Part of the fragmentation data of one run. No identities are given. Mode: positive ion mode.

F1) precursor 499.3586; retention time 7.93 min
STRONG: m/z 499.3613
MEDIUM: m/z 381.2772	497.3540
WEAK: m/z 419.3778	147.0795	183.1784	481.4413	95.0834	255.1112	139.1050	243.1255	263.1616	281.2805	201.1669

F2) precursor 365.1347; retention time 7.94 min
STRONG: m/z 365.1396
WEAK: m/z 171.1047	172.1144	149.0249	159.1172	139.0725	167.1369	265.1416	215.1784	157.1092	243.0941	193.1998	291.3004	363.1722

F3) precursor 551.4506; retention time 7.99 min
STRONG: m/z 551.4445	327.2036	133.0817	177.1054	184.8856	101.0632	264.2661	549.3317
MEDIUM: m/z 237.2201	134.0866	265.1411	296.1906	357.3291	221.1366

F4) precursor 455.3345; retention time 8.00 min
STRONG: m/z 455.3337
MEDIUM: m/z 453.3235
WEAK: m/z 136.1214	221.1627	401.2237	345.1642	268.9842	248.0681	177.0496	187.1586	269.2240	369.1334	453.2017	414.2584

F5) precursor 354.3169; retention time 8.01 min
STRONG: m/z 331.3040	354.3208	332.3107	352.2207
MEDIUM: m/z 191.1813	313.2951	113.0769	131.0925	171.1557	297.1794	167.1072	308.1971	148.0814	312.3170

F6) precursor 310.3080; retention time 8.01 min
STRONG: m/z 306.9261	91.0530	109.1016	252.2344	293.1818	176.1496	292.1544	195.0970	264.2342	270.2794	135.1082	170.1569
MEDIUM: m/z 256.2523	273.2500

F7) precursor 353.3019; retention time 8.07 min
STRONG: m/z 353.2982
MEDIUM: m/z 331.2994	332.3030	121.1005
WEAK: m/z 239.1036	109.1022	203.1757	230.1376	335.2186	97.1025	282.2816	231.1474	351.1821	281.0632

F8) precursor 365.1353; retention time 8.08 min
STRONG: m/z 365.1313
MEDIUM: m/z 267.1410	363.2253
WEAK: m/z 211.1467	151.1487	331.2604	145.0935	363.2929	167.0741

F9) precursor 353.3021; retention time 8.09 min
STRONG: m/z 353.3010	331.3053
MEDIUM: m/z 307.2638	351.2130
WEAK: m/z 151.1044	118.0832	239.1185	167.1262	312.3179	189.0896	314.2838	147.0826	117.0760	237.2060

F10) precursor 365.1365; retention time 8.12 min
STRONG: m/z 365.1319
MEDIUM: m/z 255.2254	363.2769	363.2155	137.0544	155.1027
WEAK: m/z 243.1005	163.1471	346.3178	363.1816	140.1084	139.1097	114.0499

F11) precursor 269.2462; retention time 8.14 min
STRONG: m/z 269.2437	237.2196
MEDIUM: m/z 111.1188	93.0622	223.2020	121.0970	219.2058	224.1933	97.1054	205.1952	83.0827	153.1225	250.1537	167.1328

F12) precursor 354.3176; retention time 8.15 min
STRONG: m/z 331.3033	354.3186
MEDIUM: m/z 95.0138	195.1432	313.3071	224.9998	155.1308	332.3104	329.3188	325.3329	240.1143	349.3320	324.3234	338.3723

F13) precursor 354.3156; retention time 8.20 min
STRONG: m/z 354.3189	331.2970
MEDIUM: m/z 333.1978	89.0404	181.0796	223.1287	111.0417	285.2521	352.2242	310.2975	322.2966

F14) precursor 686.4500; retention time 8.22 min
STRONG: m/z 686.4575	117.0892	377.2138	186.1269	667.4673
MEDIUM: m/z 422.2387	684.4246	175.1326	99.0429	425.3395	227.1265	215.1519	684.4901	231.1603

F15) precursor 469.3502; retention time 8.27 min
STRONG: m/z 469.3464
WEAK: m/z 467.3699	177.1435	369.2688	299.1515	127.0697	111.0433	219.1380	345.2746	450.3706	309.2664	193.1212	417.2430	452.3406

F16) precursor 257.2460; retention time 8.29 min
STRONG: m/z 257.2437	229.2179	125.0941
MEDIUM: m/z 211.2066	103.0755	255.2272	240.1163	157.1247	248.2370
WEAK: m/z 226.7527

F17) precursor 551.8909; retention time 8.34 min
STRONG: m/z 177.1130	133.0839	550.3627	549.3732
MEDIUM: m/z 341.3525	543.3821	298.1695	255.1453	347.1684	393.2026	157.0671	276.1577	184.0811	283.1806

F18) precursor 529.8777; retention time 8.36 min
STRONG: m/z 133.0844	177.1100	383.3361
MEDIUM: m/z 305.1517	211.1297	376.2020	163.1514	509.4585	527.3885	247.1048	282.2613	132.1001	89.0610	521.3920

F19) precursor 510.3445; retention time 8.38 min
STRONG: m/z 510.3422	133.0850
MEDIUM: m/z 508.3798	183.1044	481.2628	499.8432	467.3406	112.0870	211.1211	283.2587	166.0865	239.0928	209.1141	242.0386

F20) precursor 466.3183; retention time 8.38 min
STRONG: m/z 466.3180	89.0591	133.0854
MEDIUM: m/z 177.1159	459.2894	133.0621	183.1424	149.0962	105.0346	429.2950	103.0729	169.2033	183.2116	241.1913

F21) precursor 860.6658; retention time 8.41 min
STRONG: m/z 860.6652	469.2927
MEDIUM: m/z 133.0860	470.2961	413.2657	177.1096
WEAK: m/z 471.3039	843.6282	799.6106	221.1304	489.3511	467.2408	385.3605	319.1773

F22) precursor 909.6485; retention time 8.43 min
STRONG: m/z 909.6481
WEAK: m/z 906.6036	519.4587	907.5717	907.6514	517.3835	515.3651	238.1504	906.6871	281.1084	118.0856	413.2671	90.0071	242.1232

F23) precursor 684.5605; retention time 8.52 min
STRONG: m/z 684.5632
MEDIUM: m/z 133.0859	681.5582	667.5370	623.5012
WEAK: m/z 327.2003	177.1146	668.5489	118.0923	89.0610	221.1461	227.1970	401.1984	621.4878

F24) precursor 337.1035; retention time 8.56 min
STRONG: m/z 337.1011
MEDIUM: m/z 321.3148
WEAK: m/z 86.0946	189.0030	109.1041	335.1805	123.1159	335.2303	262.1818	176.0669	303.2370	296.2978	335.3069	291.2014

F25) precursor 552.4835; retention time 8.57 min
STRONG: m/z 535.4585	552.4899	536.4635	280.2637
MEDIUM: m/z 534.4845	262.2518	550.6313	183.0947	297.2590	327.2844	299.2658	393.2362	196.0934	179.1750

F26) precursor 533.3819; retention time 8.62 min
STRONG: m/z 533.3772
MEDIUM: m/z 280.2677	296.2510
WEAK: m/z 219.2062	516.4799	115.0709	133.0809	248.2468	161.1267	385.3672	261.2112	531.3665	305.1407	251.0420

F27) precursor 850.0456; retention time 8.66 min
STRONG: m/z 808.0004	850.0544
MEDIUM: m/z 675.9797	308.1595	809.0190	543.9583	441.2865	299.9282	441.3049	359.9518	233.1875	321.1946	805.5134	306.1796

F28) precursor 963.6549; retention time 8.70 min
STRONG: m/z 963.6624
WEAK: m/z 763.4888	764.4667	345.2853	166.0938	959.7087	236.1916	179.0677	399.2603	335.1808	513.3856	203.1183	567.3813	277.1902

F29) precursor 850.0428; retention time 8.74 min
STRONG: m/z 808.0041	850.0472
MEDIUM: m/z 227.1973	675.9872	847.5816	309.9702	808.9947
WEAK: m/z 676.9943	391.9364	409.9474	236.9570	319.9338	156.0778	219.1536

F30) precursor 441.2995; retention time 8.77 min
STRONG: m/z 441.2947
MEDIUM: m/z 240.2292	149.1315	133.1025	276.2496	128.0685
WEAK: m/z 425.3646	183.2139	439.3912	98.0706	221.0775	439.3495	291.1516	399.3612

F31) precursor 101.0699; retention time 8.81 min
STRONG: m/z 101.0692
MEDIUM: m/z 100.0716
WEAK: m/z 101.0995	101.1396

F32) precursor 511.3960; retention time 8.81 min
STRONG: m/z 511.4016
MEDIUM: m/z 211.1276	122.1041	111.0802	179.1143	494.4572	123.0420	125.1313	508.3260	181.1196	199.1342
WEAK: m/z 509.2984	77.0612	163.1099

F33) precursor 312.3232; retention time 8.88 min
STRONG: m/z 270.2779	181.0846	265.2484	121.0967	141.1342	94.0691	175.1089	209.1157	294.0826	310.2475	199.1677	247.2588	155.1418	239.1773

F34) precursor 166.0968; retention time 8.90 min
STRONG: m/z 166.0966
MEDIUM: m/z 124.0876

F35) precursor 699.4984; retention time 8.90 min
STRONG: m/z 699.4997	697.5549
MEDIUM: m/z 681.4901	157.1190	697.4927	291.1412
WEAK: m/z 445.2903	696.6735	319.1833	696.5114	227.1979	184.1005	199.2016	398.2441

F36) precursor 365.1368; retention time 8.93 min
STRONG: m/z 365.1407
MEDIUM: m/z 347.1454	195.1786	179.1810	349.3510	139.1134	282.2804	177.1728	183.1183
WEAK: m/z 153.0849	331.3208	121.0985	221.1417	326.3806

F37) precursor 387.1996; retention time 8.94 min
STRONG: m/z 387.2000
MEDIUM: m/z 135.1123	385.2958	341.1838	288.1236	221.2301	234.1198	111.0458	177.1347	367.3615	385.1188	258.1303	327.0783	385.3781

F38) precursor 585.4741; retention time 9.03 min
STRONG: m/z 585.4753
MEDIUM: m/z 411.3674	177.1065	117.0881	233.1786
WEAK: m/z 547.4504	257.2123	412.3673	175.1087	171.0628	240.1453	583.4388	582.3289	109.0992

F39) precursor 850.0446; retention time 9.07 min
STRONG: m/z 807.9995	850.0462
MEDIUM: m/z 809.0088
WEAK: m/z 675.9843	291.2173	563.9688	655.9781	543.9589	319.9323	203.1241	233.1751	810.0104	695.9841	173.1536

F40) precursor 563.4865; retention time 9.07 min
STRONG: m/z 563.4868	255.2655	324.2953	197.2328	561.3687	183.0988	175.1378	314.3069
MEDIUM: m/z 327.3527	280.2607	310.3084	123.0818	193.1343	209.1696

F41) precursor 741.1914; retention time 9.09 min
STRONG: m/z 299.0599	504.1038	503.1075
MEDIUM: m/z 300.0612	429.0906	239.0958	281.0504	359.0287	430.0883	505.1020	355.0719	285.0102
WEAK: m/z 415.0313	225.0372

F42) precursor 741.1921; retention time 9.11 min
STRONG: m/z 299.0618	503.1088	300.0616	429.0912
MEDIUM: m/z 239.0969	301.0593	359.0271	504.1089	505.1037	355.0714	360.0311	281.0513	225.0417	415.0373

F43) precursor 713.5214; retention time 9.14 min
STRONG: m/z 713.5237
MEDIUM: m/z 87.0432	117.0896	101.0945
WEAK: m/z 219.1325	251.1581	233.1727	115.0789	203.1309	159.1184	177.1115	339.2522	177.0842	131.0958

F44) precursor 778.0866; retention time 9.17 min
STRONG: m/z 693.9847
MEDIUM: m/z 778.0800	736.0443	233.1776	694.9839	283.2695	233.1536	297.9316	471.3155	541.9551	297.9715	243.9211	196.1158
WEAK: m/z 228.9121

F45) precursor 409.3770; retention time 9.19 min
STRONG: m/z 175.1507	109.0994	191.1774	339.2950	149.1304	163.1517	137.1345	229.1860	333.2046	203.1795	271.2478	201.1714	161.1296	327.3099

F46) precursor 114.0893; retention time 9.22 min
STRONG: m/z 114.0889
MEDIUM: m/z 96.0793

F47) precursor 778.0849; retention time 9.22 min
STRONG: m/z 693.9938	778.0822
MEDIUM: m/z 175.1299	775.5927	255.2304	278.2106	236.9637	695.0026	736.0599	663.4460	117.0878	541.9728	694.9727	241.2098

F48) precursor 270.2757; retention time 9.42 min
STRONG: m/z 270.2718
MEDIUM: m/z 158.1564	151.1415	177.1293
WEAK: m/z 98.0704	253.1804	195.1452	233.1594	124.0921

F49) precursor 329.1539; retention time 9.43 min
STRONG: m/z 329.1562
MEDIUM: m/z 99.0806	93.0713	245.1848	237.2197	269.1114	157.0867	268.2673
WEAK: m/z 283.1479	109.1001

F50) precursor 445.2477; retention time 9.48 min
STRONG: m/z 132.1049	443.3306	313.1758	181.1214	385.1779	225.0466	173.1117	85.1001	135.0827	111.1125	345.2160	218.1230	441.8228	292.1751

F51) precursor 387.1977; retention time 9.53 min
STRONG: m/z 387.1947	385.2553	239.1592
MEDIUM: m/z 385.2885	341.2007	370.2718	211.1322	325.2741	225.0445	125.0868	223.0485	127.0759	385.1734	243.0875

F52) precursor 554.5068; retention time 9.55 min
STRONG: m/z 264.2696	536.5023	265.2665	252.2689	518.4956
MEDIUM: m/z 537.5149	253.2736	236.2337	250.2589	519.5023	282.2783	391.2698
WEAK: m/z 300.2889	325.3228

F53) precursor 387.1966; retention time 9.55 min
STRONG: m/z 351.2306	327.2141	171.1010	283.1527	339.3602	368.2720	385.2528	237.1537	385.2765	385.1830	385.1533	225.0319	329.1804	341.1917

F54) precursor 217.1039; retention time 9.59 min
STRONG: m/z 217.1007	177.0838
MEDIUM: m/z 157.1263	128.1467	174.1400

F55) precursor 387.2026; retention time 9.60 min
STRONG: m/z 340.3470	215.1747	311.1888	385.2928	251.2980
MEDIUM: m/z 385.2353

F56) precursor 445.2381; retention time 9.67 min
STRONG: m/z 443.3321	399.2349	85.0992	430.0961	443.3672	148.0844	215.1177	429.0874	138.0935	239.0922	428.2262	425.2853	366.2365	385.1873

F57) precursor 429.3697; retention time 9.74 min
STRONG: m/z 111.0395	191.1037	165.0820	97.0644	173.1291	427.3065	179.1042	161.1384	247.1713	193.1215	199.1324	413.3752	277.2570	337.2560

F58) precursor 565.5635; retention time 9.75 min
STRONG: m/z 310.3108	565.5715	282.2787	283.2802	299.3082
MEDIUM: m/z 327.3291	281.2980	311.3098	227.1962	309.3254	328.3364	217.1905	311.2625	562.3231

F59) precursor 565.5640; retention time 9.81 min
STRONG: m/z 310.3071	282.2827	299.3138
MEDIUM: m/z 281.2895	327.3387	97.0683	381.1279	300.3063	308.3015	563.3575	502.9754	562.3112	251.1837	337.1051

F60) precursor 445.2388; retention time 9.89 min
STRONG: m/z 445.2418	443.3402
MEDIUM: m/z 443.2938	178.0941	95.0872	166.0942	235.1248	125.0189	289.0495	260.1712	329.0599	341.1868	358.1871	358.9006

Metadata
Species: Homo sapiens
Instrument: maXis
Preparation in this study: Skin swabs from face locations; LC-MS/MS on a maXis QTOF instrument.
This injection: time: day 1, 4 hours after first use; treatment: Colgate facial cleanser; material: facial skin swab
Project: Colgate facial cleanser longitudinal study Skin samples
